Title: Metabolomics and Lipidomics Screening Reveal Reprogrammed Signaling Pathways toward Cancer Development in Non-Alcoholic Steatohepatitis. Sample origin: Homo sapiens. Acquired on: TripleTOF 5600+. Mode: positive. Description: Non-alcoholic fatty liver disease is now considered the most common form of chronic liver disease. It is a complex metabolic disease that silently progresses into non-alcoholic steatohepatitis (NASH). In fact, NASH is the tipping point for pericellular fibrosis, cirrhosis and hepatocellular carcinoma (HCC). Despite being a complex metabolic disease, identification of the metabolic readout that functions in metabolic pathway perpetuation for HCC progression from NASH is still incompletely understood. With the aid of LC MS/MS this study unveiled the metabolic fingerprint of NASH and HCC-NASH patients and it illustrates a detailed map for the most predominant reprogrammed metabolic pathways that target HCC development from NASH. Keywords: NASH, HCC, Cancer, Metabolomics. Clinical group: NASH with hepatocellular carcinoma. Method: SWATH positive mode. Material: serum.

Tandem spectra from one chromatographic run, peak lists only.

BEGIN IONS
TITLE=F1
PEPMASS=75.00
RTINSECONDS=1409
56.0495 4
58.0645 2
59.0593 50
60.0434 100
65.0366 6
70.0667 8
71.0682 2
73.0654 13
END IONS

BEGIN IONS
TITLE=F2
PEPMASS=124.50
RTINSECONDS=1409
55.0538 20
59.0485 24
60.0433 18
65.0362 20
67.0472 20
72.0793 37
73.0638 45
93.0562 25
100.0765 16
106.0646 21
107.0715 30
108.0782 65
109.0808 32
115.0902 19
118.0620 19
120.0810 30
121.0934 23
122.0944 100
END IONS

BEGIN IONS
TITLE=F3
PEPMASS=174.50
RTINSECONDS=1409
57.0674 10
73.0620 11
93.0625 20
102.0879 19
105.0693 11
117.0568 10
135.1015 10
143.0695 14
149.0262 25
151.1308 16
152.1010 16
152.1429 13
158.0953 22
158.1529 100
159.1507 21
163.0388 9
170.0912 25
172.0783 12
END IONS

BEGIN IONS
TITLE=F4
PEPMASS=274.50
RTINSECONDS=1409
67.0531 6
95.0863 5
115.0796 6
123.1156 5
131.0876 8
149.0226 100
149.1388 6
150.0234 11
151.1501 11
159.1182 6
163.1398 6
205.0882 19
215.1855 10
233.1884 7
251.1993 31
252.1942 7
256.2992 9
257.2383 7
END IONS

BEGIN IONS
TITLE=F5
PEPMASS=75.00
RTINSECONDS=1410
51.0249 10
52.0152 3
52.0299 4
55.0548 3
56.0491 28
58.0280 19
58.0645 8
59.0556 50
60.0419 100
61.0409 22
65.0368 11
67.0537 9
69.0428 12
70.0632 22
72.0425 7
72.0797 31
END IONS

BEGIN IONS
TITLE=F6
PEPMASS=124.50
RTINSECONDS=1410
59.0475 33
60.0428 38
65.0365 34
72.0777 52
73.0641 67
79.0523 32
80.0460 34
82.0806 29
93.0553 35
101.0718 31
106.0621 36
107.0758 34
108.0781 100
109.0112 49
109.0769 30
120.0749 51
121.0833 32
122.0932 100
END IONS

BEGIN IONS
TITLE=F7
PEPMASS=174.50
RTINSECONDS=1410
59.0493 10
73.0651 18
102.0915 14
121.0696 20
134.0948 23
135.1129 16
137.1124 19
147.0921 10
149.0253 13
152.1486 10
155.1062 27
156.0776 27
158.0961 60
158.1553 100
159.1597 19
163.1241 13
170.0946 21
172.1022 45
END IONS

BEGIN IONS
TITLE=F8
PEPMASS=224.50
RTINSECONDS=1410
67.0543 22
121.1008 46
123.1159 32
131.0833 30
137.1406 25
140.9958 19
147.1051 51
149.0226 100
155.0707 26
159.1103 40
177.1233 35
201.1154 30
205.1542 53
207.1635 23
213.1216 31
214.0883 27
215.1675 31
220.1796 23
END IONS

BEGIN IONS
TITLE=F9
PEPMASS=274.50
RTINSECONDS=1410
67.0527 12
81.0704 15
83.0790 4
95.0842 4
121.0343 7
121.0994 7
123.1142 5
131.0800 5
137.1365 7
145.0950 5
149.0213 100
150.0270 33
151.1516 5
173.1333 3
191.1405 6
191.1678 6
205.0842 15
251.1991 30
END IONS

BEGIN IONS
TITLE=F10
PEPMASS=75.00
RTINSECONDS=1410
51.0229 5
53.0377 7
55.0392 5
56.0485 2
58.0309 14
58.0656 5
59.0550 60
60.0446 100
61.0394 3
66.0377 10
69.0488 11
71.0754 3
72.0428 9
72.0790 3
END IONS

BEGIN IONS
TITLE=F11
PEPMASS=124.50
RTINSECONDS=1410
59.0502 27
65.0380 38
72.0812 64
73.0660 60
77.0389 35
80.0513 31
81.0571 34
93.0573 82
103.0572 67
106.0684 65
107.0742 65
108.0799 100
109.0103 29
109.0878 49
119.0677 25
120.0524 31
120.0796 41
122.0976 88
END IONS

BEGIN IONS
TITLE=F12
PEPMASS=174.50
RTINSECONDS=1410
73.0679 7
83.0849 7
93.0698 8
106.0700 7
115.0585 8
128.0582 14
130.0722 8
133.1057 24
135.1038 23
149.0267 14
152.1447 7
158.0998 20
158.1553 100
159.1538 11
163.1323 9
165.0876 25
171.1015 21
172.1703 9
END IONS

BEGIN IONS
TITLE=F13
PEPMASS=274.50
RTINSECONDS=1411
57.0705 8
81.0674 7
95.0883 2
117.0667 5
121.0994 15
135.1146 9
149.0205 100
150.0223 16
151.1482 5
159.1137 6
195.1443 6
245.2214 7
256.3058 22
END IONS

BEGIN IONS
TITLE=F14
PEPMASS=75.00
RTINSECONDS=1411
50.0161 4
51.0241 8
53.0388 15
56.0507 12
58.0301 2
59.0530 26
60.0457 100
61.0384 14
61.0516 17
65.0403 6
69.0493 2
70.0653 8
71.0658 2
72.0442 22
72.0814 2
END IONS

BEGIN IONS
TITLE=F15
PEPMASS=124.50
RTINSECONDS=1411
59.0501 22
60.0443 33
65.0396 22
72.0811 31
73.0641 36
77.0370 42
78.0319 32
79.0512 44
93.0566 38
95.0567 22
100.0761 24
103.0576 20
107.0777 42
108.0815 100
109.0112 40
114.0944 29
120.0785 36
122.0953 85
END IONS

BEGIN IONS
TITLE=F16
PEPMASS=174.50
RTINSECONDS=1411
57.0701 11
73.0640 10
77.0436 7
91.0565 8
102.0900 8
122.0666 7
132.0796 8
133.0861 11
135.1076 24
149.0256 16
152.1424 10
156.0804 13
158.0939 15
158.1547 100
159.1615 12
162.1331 7
163.0393 7
170.0985 20
END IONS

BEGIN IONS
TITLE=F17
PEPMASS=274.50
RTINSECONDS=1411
57.0676 4
67.0544 19
69.0705 5
81.0700 13
93.0698 9
109.1046 3
121.0359 9
131.0849 2
149.0230 100
149.1254 2
150.0269 17
163.1074 2
201.0474 6
233.1897 3
243.2043 12
251.1996 9
263.2276 6
END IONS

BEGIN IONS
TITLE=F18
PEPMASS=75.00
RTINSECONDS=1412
51.0240 2
53.0402 13
55.0560 4
56.0512 6
58.0285 8
59.0603 38
60.0455 100
61.0484 11
62.9924 2
67.0549 7
69.0453 14
70.0652 17
72.0419 5
72.0802 5
73.0824 2
END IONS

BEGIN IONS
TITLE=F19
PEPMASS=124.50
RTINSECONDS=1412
59.0502 26
60.0445 31
72.0816 41
73.0666 27
77.0381 29
78.0322 16
79.0525 16
92.0520 19
93.0587 26
103.0574 24
106.0659 39
107.0746 39
108.0786 100
109.0121 37
109.0768 21
114.0943 28
120.0793 30
122.0958 69
END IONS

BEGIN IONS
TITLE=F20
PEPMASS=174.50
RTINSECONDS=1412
57.0692 9
73.0645 13
102.0886 21
107.0853 12
128.0529 8
135.1092 17
152.1412 19
156.1515 13
158.0952 16
158.1508 100
159.1518 9
163.0488 15
163.1138 9
164.1137 9
169.1229 8
170.0977 8
171.1454 8
172.1128 10
END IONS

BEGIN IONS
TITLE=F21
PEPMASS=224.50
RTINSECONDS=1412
55.0542 20
81.0659 16
91.0526 58
121.0329 50
130.0668 28
133.1026 28
145.1105 22
147.1146 22
149.0253 71
151.1049 45
155.0800 38
161.1440 23
167.1105 62
177.0540 24
195.1563 17
205.1613 100
215.1761 18
221.1770 54
END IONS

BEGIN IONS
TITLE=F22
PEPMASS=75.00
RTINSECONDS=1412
52.9992 6
53.0398 4
55.0560 4
58.0277 9
58.0646 2
59.0599 20
60.0425 100
65.0386 10
69.0441 6
70.0620 9
72.0802 9
END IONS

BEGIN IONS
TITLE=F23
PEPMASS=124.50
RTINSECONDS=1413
55.0549 39
59.0511 29
65.0362 64
69.0660 27
70.0648 28
72.0799 56
73.0619 52
77.0386 48
91.0552 34
93.0539 53
102.0857 27
106.0634 28
107.0698 45
108.0805 68
109.0076 51
120.0818 27
121.0764 54
122.0966 100
END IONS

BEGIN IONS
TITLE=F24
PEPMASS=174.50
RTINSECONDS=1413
65.0405 6
73.0636 12
83.0868 6
96.0812 6
100.0781 8
102.0925 15
117.0668 7
133.0874 8
135.1032 15
146.0919 11
149.0236 20
152.1438 13
158.0950 22
158.1548 100
159.1561 8
164.1246 8
170.0981 16
171.0956 10
END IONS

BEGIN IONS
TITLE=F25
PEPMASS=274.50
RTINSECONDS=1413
57.0739 5
95.0865 14
145.1037 8
149.0252 100
150.0282 28
205.0845 12
233.1986 10
251.2050 15
263.2396 20
270.2695 3
END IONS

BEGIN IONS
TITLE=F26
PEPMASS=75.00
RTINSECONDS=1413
52.0285 6
53.0371 5
56.0493 39
58.0261 13
59.0541 67
60.0422 100
60.0849 20
69.0423 4
70.0640 13
72.0778 18
END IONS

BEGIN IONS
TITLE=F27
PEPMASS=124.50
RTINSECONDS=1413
65.0364 22
67.0489 47
72.0796 87
73.0639 59
77.0382 40
79.0522 27
80.0517 34
93.0566 38
100.0735 34
103.0513 22
106.0634 37
108.0812 47
109.0072 26
110.0668 26
114.0885 25
120.0560 27
121.0837 75
122.0971 100
END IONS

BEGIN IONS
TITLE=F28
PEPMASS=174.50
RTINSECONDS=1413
67.0538 7
93.0595 8
102.0950 16
107.0891 14
124.1192 8
132.0862 13
135.1129 10
149.0254 29
150.1251 10
151.1118 18
152.1455 11
153.1503 27
156.0812 15
158.1547 100
159.0942 12
159.1520 15
162.1214 9
163.0395 11
END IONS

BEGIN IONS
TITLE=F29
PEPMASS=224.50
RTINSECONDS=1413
77.0401 19
81.0686 27
95.0849 19
113.0617 23
119.0839 18
121.0282 18
129.0621 18
135.1158 45
149.0228 100
149.1375 26
153.0921 27
158.0267 62
175.1181 64
177.0464 22
205.1538 55
207.1748 55
214.0960 32
217.1102 40
END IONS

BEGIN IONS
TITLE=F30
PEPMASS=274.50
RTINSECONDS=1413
81.0692 6
95.0848 9
135.1206 5
149.0238 100
150.0252 15
167.0338 3
205.0783 10
END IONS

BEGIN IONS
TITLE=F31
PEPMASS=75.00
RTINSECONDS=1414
52.0326 5
53.0374 14
55.0545 4
56.0453 5
58.0672 14
59.0588 45
60.0432 100
61.0428 5
65.0340 6
69.0450 20
70.0639 20
72.0800 17
73.0571 6
END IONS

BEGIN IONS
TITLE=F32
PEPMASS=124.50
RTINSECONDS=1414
59.0483 37
60.0430 49
65.0376 44
67.0480 24
69.0318 20
72.0801 29
73.0635 54
77.0385 42
79.0539 26
93.0591 23
106.0685 40
107.0704 45
108.0785 92
109.0103 25
114.0909 43
120.0817 28
122.0480 21
122.0950 100
END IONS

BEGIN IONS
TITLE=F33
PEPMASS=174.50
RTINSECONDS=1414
57.0692 9
69.0728 9
73.0660 12
89.0569 19
95.0595 9
102.0940 14
117.0632 27
135.1042 14
143.0750 12
149.0217 25
152.1458 53
158.1008 20
158.1546 100
159.1673 17
163.0390 9
164.1390 20
167.1141 9
171.1472 9
END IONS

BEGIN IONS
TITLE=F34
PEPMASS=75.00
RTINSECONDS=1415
50.0151 4
53.0383 9
55.0580 9
58.0279 2
59.0567 24
60.0443 100
60.0812 2
61.0439 7
63.9982 7
65.0385 5
67.0422 5
69.0465 4
70.0622 8
72.0466 10
72.0809 11
END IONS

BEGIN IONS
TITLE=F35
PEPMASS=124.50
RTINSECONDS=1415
59.0503 44
60.0447 62
72.0806 28
73.0652 77
77.0406 22
86.0570 27
93.0558 84
102.0942 29
106.0634 59
107.0697 82
108.0804 90
109.0099 30
109.0804 22
110.0628 38
114.0940 31
120.0853 24
122.0657 32
122.0983 100
END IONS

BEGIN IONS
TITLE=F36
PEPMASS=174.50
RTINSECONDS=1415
91.0564 17
106.0588 9
117.0697 10
119.0769 10
135.1026 13
143.0749 20
149.0253 30
149.1243 12
152.1461 31
156.0816 11
158.0975 28
158.1540 100
159.1646 9
163.1344 14
169.0786 12
169.1557 12
171.1037 9
172.0906 9
END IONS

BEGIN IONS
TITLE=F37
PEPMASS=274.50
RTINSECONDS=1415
67.0527 6
81.0729 5
95.0823 4
149.0214 100
150.0303 16
END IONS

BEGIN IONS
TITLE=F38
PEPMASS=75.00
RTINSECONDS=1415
50.0157 7
51.0219 3
53.0377 5
55.0545 12
56.0489 7
58.0311 6
58.0656 6
59.0564 33
60.0456 100
60.0774 12
61.0383 22
65.0373 9
69.0481 9
70.0468 12
70.0669 3
72.0466 16
72.0818 14
END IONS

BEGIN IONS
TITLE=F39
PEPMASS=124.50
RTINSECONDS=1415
59.0470 13
60.0441 19
65.0372 14
72.0812 23
73.0623 29
77.0356 21
78.0311 24
92.0456 21
106.0631 53
107.0793 14
108.0793 100
109.0114 21
110.0643 23
114.0910 22
120.0827 30
121.0731 19
122.0541 15
122.0956 56
END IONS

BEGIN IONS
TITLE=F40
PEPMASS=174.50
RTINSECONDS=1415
79.0523 18
95.0851 9
102.0930 17
133.1012 10
135.0975 27
135.1205 11
147.0843 9
149.0253 19
150.0943 10
151.1152 12
153.0972 7
154.0597 7
158.0901 15
158.1549 100
159.1641 14
162.1330 22
169.0896 13
170.1015 23
END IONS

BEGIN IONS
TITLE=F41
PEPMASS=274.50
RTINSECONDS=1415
67.0595 3
81.0704 6
135.1188 4
149.0241 100
150.0269 4
158.1585 18
269.2137 24
270.2760 12
END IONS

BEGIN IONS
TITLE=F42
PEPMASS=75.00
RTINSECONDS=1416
51.0229 8
53.0392 10
56.0485 13
58.0301 13
59.0523 43
60.0433 100
65.0362 32
69.0475 23
72.0809 21
END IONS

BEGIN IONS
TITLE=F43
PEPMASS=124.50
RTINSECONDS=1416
55.0543 26
60.0434 23
72.0798 94
73.0645 60
77.0369 46
89.0550 22
92.0468 36
93.0550 39
100.0768 26
106.0651 39
108.0786 100
109.0073 67
109.0688 30
111.0837 18
115.0887 31
120.0482 19
121.0871 19
122.0920 67
END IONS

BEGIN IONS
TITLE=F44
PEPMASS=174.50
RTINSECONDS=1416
65.0351 5
79.0499 5
91.0523 6
115.0463 11
120.0776 4
121.0243 5
123.0891 17
135.1080 16
137.0744 9
149.0209 27
150.1273 17
151.1082 7
156.0857 7
158.0971 4
158.1547 100
159.1587 9
163.0677 8
170.0928 14
END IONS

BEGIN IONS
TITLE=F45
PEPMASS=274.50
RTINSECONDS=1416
55.0549 3
135.1221 5
149.0246 100
149.1251 32
END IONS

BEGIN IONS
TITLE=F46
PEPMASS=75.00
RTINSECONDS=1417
51.0179 6
53.0368 13
57.0569 3
58.0312 7
59.0573 36
60.0425 100
60.0833 7
61.0391 16
69.0423 2
70.0660 22
72.0461 12
END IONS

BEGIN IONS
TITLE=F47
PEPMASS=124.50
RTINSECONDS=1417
65.0384 30
67.0414 14
67.0538 14
72.0785 32
73.0635 37
77.0385 29
93.0581 40
102.0970 16
106.0633 47
107.0456 12
107.0735 41
108.0831 49
109.0063 16
109.0730 29
111.0063 12
112.0772 12
114.0880 17
122.0938 100
END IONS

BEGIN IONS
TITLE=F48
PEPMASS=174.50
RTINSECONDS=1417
57.0729 3
59.0482 7
73.0292 6
73.0675 10
93.0666 6
102.0928 7
107.0881 5
120.0528 12
133.0796 5
135.1026 8
143.0744 5
152.1498 20
158.0964 14
158.1552 100
164.1081 3
164.1461 14
170.0925 13
172.1165 3
END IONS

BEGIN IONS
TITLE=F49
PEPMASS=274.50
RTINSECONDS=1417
57.0691 5
95.0525 3
121.0933 4
149.0223 100
150.0217 9
205.0873 30
253.2202 11
END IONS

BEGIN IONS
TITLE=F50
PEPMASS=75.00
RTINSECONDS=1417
51.0220 21
55.0559 8
58.0279 4
59.0529 58
60.0426 100
61.0427 17
62.0164 4
70.0623 52
72.0459 18
72.0769 21
73.0546 9
END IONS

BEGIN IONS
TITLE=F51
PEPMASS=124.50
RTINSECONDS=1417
58.0307 40
59.0475 43
60.0443 35
67.0426 43
72.0794 52
73.0639 43
79.0555 40
91.0514 31
93.0556 54
100.0747 33
106.0656 39
107.0731 34
108.0800 68
109.0104 37
109.0789 50
120.0853 33
121.0932 100
122.0971 73
END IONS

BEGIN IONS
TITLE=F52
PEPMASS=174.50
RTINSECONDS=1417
57.0677 6
79.0537 13
81.0682 6
98.9847 8
102.0910 15
127.0738 7
132.0795 7
135.0999 22
149.0238 27
149.1149 7
152.1498 10
155.0552 10
157.0858 8
158.0963 15
158.1551 100
159.1607 6
166.1077 8
172.1066 16
END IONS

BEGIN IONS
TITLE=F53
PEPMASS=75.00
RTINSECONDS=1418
53.0412 20
55.0454 17
56.0485 2
58.0311 5
59.0589 16
59.8518 11
60.0445 100
60.0835 7
61.0421 4
67.0552 29
70.0657 10
72.0434 4
72.0789 3
END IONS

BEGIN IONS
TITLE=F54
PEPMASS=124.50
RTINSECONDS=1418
59.0468 74
60.0447 57
65.0364 65
67.0518 31
72.0784 60
73.0632 99
80.0549 35
89.0603 30
91.0529 43
92.0485 47
93.0584 74
107.0770 46
108.0780 84
109.0084 71
109.0642 47
110.0590 34
121.0855 35
122.0951 100
END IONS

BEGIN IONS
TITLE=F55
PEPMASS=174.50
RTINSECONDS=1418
57.0698 19
66.0445 11
73.0678 11
81.0729 12
102.0947 11
105.0635 11
121.0824 12
125.0617 12
142.0711 25
150.1270 10
156.0822 10
157.0895 10
158.1009 10
158.1550 100
159.1528 17
164.1460 13
170.0992 10
172.1684 10
END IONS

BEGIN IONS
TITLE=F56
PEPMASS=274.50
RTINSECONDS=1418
81.0691 4
95.0828 4
115.0720 5
121.0249 5
131.0784 15
137.1290 5
149.0219 100
150.0264 22
END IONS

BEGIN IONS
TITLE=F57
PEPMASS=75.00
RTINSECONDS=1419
51.0233 20
58.0333 7
58.0624 3
59.0597 62
60.0443 100
60.0812 4
61.0421 23
69.0426 21
70.0642 6
72.0475 18
72.0766 12
END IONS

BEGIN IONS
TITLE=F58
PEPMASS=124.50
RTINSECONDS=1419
60.0455 47
65.0384 48
73.0658 59
77.0362 18
79.0438 74
89.0764 48
91.0566 19
92.0517 22
94.0622 38
100.0741 34
104.0536 23
106.0649 100
107.0765 41
108.0806 65
109.0117 36
109.0599 18
121.0915 50
122.0977 85
END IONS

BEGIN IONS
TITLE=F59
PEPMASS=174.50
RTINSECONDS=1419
73.0667 7
93.0585 6
102.0888 13
115.0540 14
117.0561 7
132.0773 8
135.0976 23
143.0796 8
149.0254 13
153.1270 11
158.1545 100
159.1487 6
159.1597 13
162.0972 6
169.0841 9
170.0922 9
172.0852 6
172.1156 20
END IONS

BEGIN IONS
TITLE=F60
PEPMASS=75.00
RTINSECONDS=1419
51.0249 5
53.0384 18
58.0312 8
58.8799 10
59.0510 44
60.0451 100
61.0446 11
65.0362 5
70.0646 9
72.0445 17
72.0802 6
END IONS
